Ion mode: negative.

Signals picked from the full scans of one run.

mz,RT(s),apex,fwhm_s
450.663,1086,9.3e1,14
300.776,1086,8.4e1,13
454.661,1086,5.8e1,9
298.774,1086,4.8e1,7
458.668,1086,3.1e1,5
654.478,1086,2.9e1,7
882.313,1086,2.8e1,7
142.891,1086,2.8e1,24
630.545,1087,4.7e1,7
578.551,1087,2.8e1,11
188.880,1088,3.4e1,28
440.663,1088,3.1e1,7
510.605,1089,5.7e1,12
771.428,1089,3.2e1,6
740.437,1089,2.8e1,7
659.498,1089,2.8e1,9
377.697,1090,2.9e1,8
693.480,1090,2.8e1,6
593.556,1091,5.1e1,12
519.608,1091,4.6e1,8
737.442,1091,2.9e1,7
518.600,1092,4.8e1,4
546.586,1092,3.2e1,6
435.651,1094,3.3e1,6
447.672,1095,5.9e1,17
298.783,1095,4.8e1,14
299.783,1095,4.2e1,15
595.541,1095,3.2e1,17
588.561,1095,3.0e1,7
307.775,1096,9.1e1,42
507.599,1096,3.9e1,5
392.817,1096,3.5e1,37
361.702,1097,5.3e1,9
394.818,1097,3.6e1,9
743.454,1097,2.9e1,14
362.709,1098,5.5e1,17
452.663,1099,3.5e1,15
250.936,1103,4.8e1,31
187.885,1106,3.0e1,15
360.709,1110,5.5e1,21
246.931,1110,4.3e1,7
358.714,1110,3.6e1,10
506.608,1110,3.1e1,14
451.663,1110,3.1e1,15
302.777,1112,9.7e1,32
298.783,1113,4.7e1,26
363.711,1114,4.4e1,24
248.931,1115,5.3e1,38
122.966,1115,4.6e1,12
363.705,1115,4.1e1,14
390.807,1115,3.2e1,9
435.669,1115,2.8e1,14
436.658,1116,2.9e1,6
404.703,1117,3.2e1,24
394.821,1118,3.0e1,6
365.712,1119,4.4e1,6
364.714,1119,4.0e1,18
296.787,1119,3.3e1,21
506.595,1121,3.2e1,20
246.927,1122,4.3e1,13
248.930,1124,6.1e1,27
250.933,1128,6.0e1,11
146.896,1133,3.2e1,9
366.714,1134,3.7e1,7
246.927,1136,4.0e1,5
304.777,1138,9.1e1,29
308.779,1138,6.2e1,5
364.708,1140,3.8e1,23
362.716,1141,4.2e1,10
363.709,1141,3.9e1,6
450.665,1142,3.3e1,22
358.717,1143,2.9e1,17
240.860,1143,2.9e1,21
307.780,1144,4.8e1,12
362.709,1145,4.4e1,11
446.666,1145,2.9e1,11
298.783,1151,4.0e1,16
303.774,1153,4.4e1,9
310.772,1155,4.1e1,12
366.709,1156,3.2e1,9
